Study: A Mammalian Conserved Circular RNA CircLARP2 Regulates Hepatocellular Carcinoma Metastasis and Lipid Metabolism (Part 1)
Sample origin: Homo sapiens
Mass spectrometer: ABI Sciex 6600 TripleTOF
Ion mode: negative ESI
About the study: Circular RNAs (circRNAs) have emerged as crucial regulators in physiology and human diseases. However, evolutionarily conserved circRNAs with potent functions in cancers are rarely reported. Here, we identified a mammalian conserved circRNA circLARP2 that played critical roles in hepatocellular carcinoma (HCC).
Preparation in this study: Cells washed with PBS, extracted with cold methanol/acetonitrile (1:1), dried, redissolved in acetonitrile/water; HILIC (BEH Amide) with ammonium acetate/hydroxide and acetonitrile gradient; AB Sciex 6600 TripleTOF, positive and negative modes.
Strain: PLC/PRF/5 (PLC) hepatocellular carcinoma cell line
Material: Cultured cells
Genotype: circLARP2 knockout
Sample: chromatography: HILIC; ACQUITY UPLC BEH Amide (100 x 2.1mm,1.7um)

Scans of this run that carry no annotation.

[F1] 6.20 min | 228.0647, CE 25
Intense (30-100%) at m/z 131.9839; 159.9795; 168.0430.
Moderate (10-30%) at m/z 78.9582; 132.9809; 143.9093; 160.9755; 182.9547.
Faint (0-10%) at m/z 98.0240; 115.9894; 124.8905; 125.8984; 130.9833; 158.9782; 199.9874.

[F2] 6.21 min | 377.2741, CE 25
Intense (30-100%) at m/z 104.9529; 174.9556; 240.9317; 308.9006.

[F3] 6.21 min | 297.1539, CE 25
Intense (30-100%) at m/z 160.9752; 297.1540.
Moderate (10-30%) at m/z 166.9240; 214.1886.
Faint (0-10%) at m/z 92.9272; 132.9809; 197.0027.

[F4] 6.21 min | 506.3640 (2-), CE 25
Intense (30-100%) at m/z 506.3625.
Faint (0-10%) at m/z 82.3087; 174.9558; 198.6729; 209.5186; 438.8573; 579.5029; 639.7615.

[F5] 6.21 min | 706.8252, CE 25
Intense (30-100%) at m/z 112.9851; 174.9565; 255.2334; 304.9165; 434.8763.
Moderate (10-30%) at m/z 243.1972; 320.7124.

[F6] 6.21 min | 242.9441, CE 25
Intense (30-100%) at m/z 174.9559.
Moderate (10-30%) at m/z 146.9608.

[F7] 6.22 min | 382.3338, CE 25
Intense (30-100%) at m/z 178.9491; 190.8357; 217.2409; 259.8874; 264.9309; 315.9573.

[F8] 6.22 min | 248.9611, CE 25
Intense (30-100%) at m/z 112.9849.
Moderate (10-30%) at m/z 180.9121.
Faint (0-10%) at m/z 180.9238.

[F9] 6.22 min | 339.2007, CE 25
Intense (30-100%) at m/z 339.2012.
Faint (0-10%) at m/z 112.9853; 134.9764; 158.9280; 186.9395; 202.9645; 203.9371; 213.8076; 249.8773; 254.9235; 288.9025; 292.9149; 310.9266.

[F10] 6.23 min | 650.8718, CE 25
Intense (30-100%) at m/z 174.9557; 242.9441; 365.3443.
Moderate (10-30%) at m/z 217.9345; 310.9334; 378.8608; 378.9211; 446.8510; 590.4224; 591.4245.
Faint (0-10%) at m/z 244.9240; 304.9136; 310.8717; 366.3470; 628.3244.

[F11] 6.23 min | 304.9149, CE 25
Intense (30-100%) at m/z 174.9559.
Moderate (10-30%) at m/z 146.9608.
Faint (0-10%) at m/z 304.9154.

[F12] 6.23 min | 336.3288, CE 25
Intense (30-100%) at m/z 336.3286.
Moderate (10-30%) at m/z 132.9785; 200.9675.
Faint (0-10%) at m/z 112.9391; 156.9293; 175.0184; 206.9728; 243.8806; 261.8914; 268.9546; 286.9735.

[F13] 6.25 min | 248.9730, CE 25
Intense (30-100%) at m/z 112.9849; 248.9740.
Faint (0-10%) at m/z 180.9118; 180.9228.

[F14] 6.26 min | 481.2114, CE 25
Intense (30-100%) at m/z 413.2237.
Moderate (10-30%) at m/z 174.9560.
Faint (0-10%) at m/z 146.9607; 214.1072.

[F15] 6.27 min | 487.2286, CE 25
Intense (30-100%) at m/z 112.9850; 283.2656; 351.2530.
Faint (0-10%) at m/z 174.9560; 180.9723; 304.9167; 351.2999; 365.8688; 419.1843.

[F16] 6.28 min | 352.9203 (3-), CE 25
Intense (30-100%) at m/z 148.9567; 216.9446.
Moderate (10-30%) at m/z 174.9562; 216.9664; 284.9330; 285.2714.
Faint (0-10%) at m/z 77.8653; 100.1903; 113.3176; 129.2259; 215.7508; 310.1310; 716.8505.

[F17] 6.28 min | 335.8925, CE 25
Intense (30-100%) at m/z 214.8292; 261.8920.
Moderate (10-30%) at m/z 279.9012.

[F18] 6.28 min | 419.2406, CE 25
Intense (30-100%) at m/z 112.9849; 283.2651; 351.2529; 419.2412.
Moderate (10-30%) at m/z 375.1763.
Faint (0-10%) at m/z 174.9559; 213.9725; 333.0029; 375.2533.

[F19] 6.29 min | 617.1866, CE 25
Intense (30-100%) at m/z 174.9560; 413.2239.
Moderate (10-30%) at m/z 242.9438.
Faint (0-10%) at m/z 146.9607; 213.9430; 481.2098; 549.1394.

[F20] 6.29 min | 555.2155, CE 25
Intense (30-100%) at m/z 112.9849; 351.2530.
Moderate (10-30%) at m/z 283.2655; 487.1717.
Faint (0-10%) at m/z 79.9609; 180.9734; 248.9055; 301.8994; 351.3000.

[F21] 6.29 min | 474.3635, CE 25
Intense (30-100%) at m/z 474.3646.
Moderate (10-30%) at m/z 385.2060.
Faint (0-10%) at m/z 87.9244; 103.9194; 215.8875; 230.7326; 287.0902; 298.1390; 338.8776; 341.2154; 390.2081; 429.1935.

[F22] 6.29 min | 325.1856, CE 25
Intense (30-100%) at m/z 325.1850.
Faint (0-10%) at m/z 126.9048; 144.9029; 146.9608; 174.9558; 189.0086; 189.9322; 210.9520; 301.9014.

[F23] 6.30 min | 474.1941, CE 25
Intense (30-100%) at m/z 103.9197; 341.2160; 385.2053; 429.1972; 474.1999.
Moderate (10-30%) at m/z 216.1015; 352.2458; 362.1871; 390.2085.
Faint (0-10%) at m/z 87.9244.

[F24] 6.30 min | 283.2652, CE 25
Intense (30-100%) at m/z 283.2653.
Faint (0-10%) at m/z 146.9605.

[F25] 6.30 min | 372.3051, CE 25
Intense (30-100%) at m/z 174.9561; 304.9148.
Moderate (10-30%) at m/z 213.7922.
Faint (0-10%) at m/z 126.1037; 130.0584; 235.9280; 250.8467.

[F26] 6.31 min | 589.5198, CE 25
Intense (30-100%) at m/z 283.2654; 589.5201.

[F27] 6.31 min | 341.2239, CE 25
Intense (30-100%) at m/z 341.2251.
Moderate (10-30%) at m/z 283.2646.
Faint (0-10%) at m/z 77.9376; 89.0234; 204.9670; 301.9030; 324.3496.

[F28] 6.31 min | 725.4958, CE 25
Intense (30-100%) at m/z 283.2652; 351.2531.
Moderate (10-30%) at m/z 112.9847; 589.5200.
Faint (0-10%) at m/z 351.2041; 419.1840; 419.6620.

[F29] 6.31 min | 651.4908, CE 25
Intense (30-100%) at m/z 651.4907.
Faint (0-10%) at m/z 158.8653; 194.1953; 219.8500; 283.2644; 288.9359; 293.9498; 302.3093; 311.9431; 461.5174; 621.4728; 648.8180.

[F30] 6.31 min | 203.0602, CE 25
Intense (30-100%) at m/z 161.0130.
Moderate (10-30%) at m/z 203.0606.
Faint (0-10%) at m/z 114.9379; 118.9656; 156.9991; 158.9971; 201.0450.

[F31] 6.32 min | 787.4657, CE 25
Intense (30-100%) at m/z 413.2245; 651.4927.
Moderate (10-30%) at m/z 174.9555.
Faint (0-10%) at m/z 217.7708; 413.2846.

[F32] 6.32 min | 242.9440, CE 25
Intense (30-100%) at m/z 174.9559.
Moderate (10-30%) at m/z 146.9608.

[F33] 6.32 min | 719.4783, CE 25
Intense (30-100%) at m/z 413.2234; 651.4905.
Faint (0-10%) at m/z 413.1591.

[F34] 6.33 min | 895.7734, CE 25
Intense (30-100%) at m/z 283.2654; 589.5204.
Moderate (10-30%) at m/z 895.7760.
Faint (0-10%) at m/z 210.1758; 215.1876; 281.2299; 455.1613.

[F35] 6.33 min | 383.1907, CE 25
Intense (30-100%) at m/z 383.1914.
Moderate (10-30%) at m/z 116.9278.
Faint (0-10%) at m/z 99.9250; 115.9199; 117.0103; 178.9484; 178.9766; 231.2369; 354.7826.

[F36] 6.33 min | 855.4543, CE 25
Intense (30-100%) at m/z 413.2234; 651.4915.
Moderate (10-30%) at m/z 174.9565; 301.9063; 481.2155.
Faint (0-10%) at m/z 130.9624; 474.8969; 719.4760.

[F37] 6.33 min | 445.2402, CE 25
Intense (30-100%) at m/z 445.2401.
Faint (0-10%) at m/z 79.0577; 247.1608; 301.9083; 351.9945; 363.6763; 401.2492.

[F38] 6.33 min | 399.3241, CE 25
Intense (30-100%) at m/z 92.9273; 262.9377; 371.2470.
Moderate (10-30%) at m/z 145.9881; 154.1480; 244.7302; 248.7489; 344.3889; 388.0331.

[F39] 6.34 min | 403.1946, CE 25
Intense (30-100%) at m/z 403.1954.
Moderate (10-30%) at m/z 96.9592; 96.9687.
Faint (0-10%) at m/z 84.9693; 112.9849; 139.0329; 154.9322; 163.9038; 198.9223; 301.9464; 375.2014.

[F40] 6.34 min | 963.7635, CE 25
Intense (30-100%) at m/z 283.2655; 351.2538; 589.5194.
Faint (0-10%) at m/z 125.1595; 129.9056.

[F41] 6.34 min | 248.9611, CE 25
Intense (30-100%) at m/z 112.9849.
Faint (0-10%) at m/z 180.9117; 180.9231.

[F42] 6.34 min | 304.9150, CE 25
Intense (30-100%) at m/z 174.9559.
Moderate (10-30%) at m/z 146.9608.
Faint (0-10%) at m/z 304.9171.

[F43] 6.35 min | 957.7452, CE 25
Intense (30-100%) at m/z 651.4898; 889.7562.
Moderate (10-30%) at m/z 214.0049.
Faint (0-10%) at m/z 116.8517; 273.2028; 301.8995; 306.1131; 382.3376; 446.1167; 481.8777; 502.6979.

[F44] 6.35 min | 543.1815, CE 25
Intense (30-100%) at m/z 174.9560; 413.2240; 543.1841.
Faint (0-10%) at m/z 146.9611; 206.9192; 288.1298; 319.9198; 440.9807.

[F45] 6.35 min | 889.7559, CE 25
Intense (30-100%) at m/z 889.7586.
Faint (0-10%) at m/z 75.0539; 215.9541; 283.8839; 389.8022; 493.3362; 510.8017; 696.8087.

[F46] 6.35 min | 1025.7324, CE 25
Intense (30-100%) at m/z 651.4907; 889.7579.
Moderate (10-30%) at m/z 413.2231.
Faint (0-10%) at m/z 145.1777; 150.1156; 241.0646; 666.8290.

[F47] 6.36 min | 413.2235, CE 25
Intense (30-100%) at m/z 413.2235.
Faint (0-10%) at m/z 146.9609; 216.0871; 283.2655; 290.0928; 361.7180; 381.1983; 383.2137; 385.2296.

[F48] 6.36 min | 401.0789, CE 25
Intense (30-100%) at m/z 112.9847; 313.0986; 331.1107; 357.0887.
Moderate (10-30%) at m/z 215.0370; 395.6871.

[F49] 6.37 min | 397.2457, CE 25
Intense (30-100%) at m/z 369.2510; 397.2460.
Moderate (10-30%) at m/z 146.9214; 174.9559; 192.9299.

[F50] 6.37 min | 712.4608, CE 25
Intense (30-100%) at m/z 301.9467; 623.4778; 712.4542.
Moderate (10-30%) at m/z 254.0396; 413.7336.

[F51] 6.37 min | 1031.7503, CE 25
Intense (30-100%) at m/z 283.2658; 351.2527; 589.5187.
Moderate (10-30%) at m/z 215.0600; 661.3400.

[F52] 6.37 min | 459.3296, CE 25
Intense (30-100%) at m/z 459.3300.
Moderate (10-30%) at m/z 217.9231.
Faint (0-10%) at m/z 111.1886; 427.1550.

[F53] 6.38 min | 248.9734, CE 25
Intense (30-100%) at m/z 112.9849; 248.9740.
Faint (0-10%) at m/z 180.9116; 180.9227.

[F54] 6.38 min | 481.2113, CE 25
Intense (30-100%) at m/z 174.9558; 413.2240.
Faint (0-10%) at m/z 146.9609.

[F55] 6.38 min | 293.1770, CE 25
Intense (30-100%) at m/z 89.0234; 157.0118; 221.1552; 236.1055; 293.1788.
Moderate (10-30%) at m/z 156.8953; 220.1471.
Faint (0-10%) at m/z 83.0933; 169.1001.

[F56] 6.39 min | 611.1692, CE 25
Intense (30-100%) at m/z 174.9561; 413.2218; 543.1829.
Moderate (10-30%) at m/z 191.1751; 374.9886.

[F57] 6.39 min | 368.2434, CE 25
Intense (30-100%) at m/z 164.9273; 174.9563; 232.9161; 368.2440.
Moderate (10-30%) at m/z 94.9043; 187.9420; 207.9230; 214.8692; 225.8880; 231.9329; 282.9207; 301.9029.

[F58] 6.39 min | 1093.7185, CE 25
Intense (30-100%) at m/z 413.2225; 651.4930; 889.7585.
Moderate (10-30%) at m/z 577.8306; 704.2715; 931.8526.

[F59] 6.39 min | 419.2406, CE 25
Intense (30-100%) at m/z 112.9850; 283.2648; 351.2528; 419.2407.
Moderate (10-30%) at m/z 213.9677; 333.0032; 375.1782.
Faint (0-10%) at m/z 174.9550; 195.0082; 214.9483; 301.9420; 331.1096.

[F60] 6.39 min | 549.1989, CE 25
Intense (30-100%) at m/z 174.9559; 413.2235.
Faint (0-10%) at m/z 112.9843; 216.8885; 242.9445; 419.9176; 481.2109.

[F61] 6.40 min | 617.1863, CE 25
Intense (30-100%) at m/z 174.9558; 413.2241.
Moderate (10-30%) at m/z 242.9447; 413.2822; 481.2114.
Faint (0-10%) at m/z 148.0091.

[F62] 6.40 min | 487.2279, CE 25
Intense (30-100%) at m/z 112.9851; 283.2661; 351.2519.
Moderate (10-30%) at m/z 86.0622; 254.3207; 304.9148.

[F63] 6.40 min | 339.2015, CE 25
Intense (30-100%) at m/z 339.2009.
Faint (0-10%) at m/z 158.9286; 160.0821; 202.9656; 288.9028.
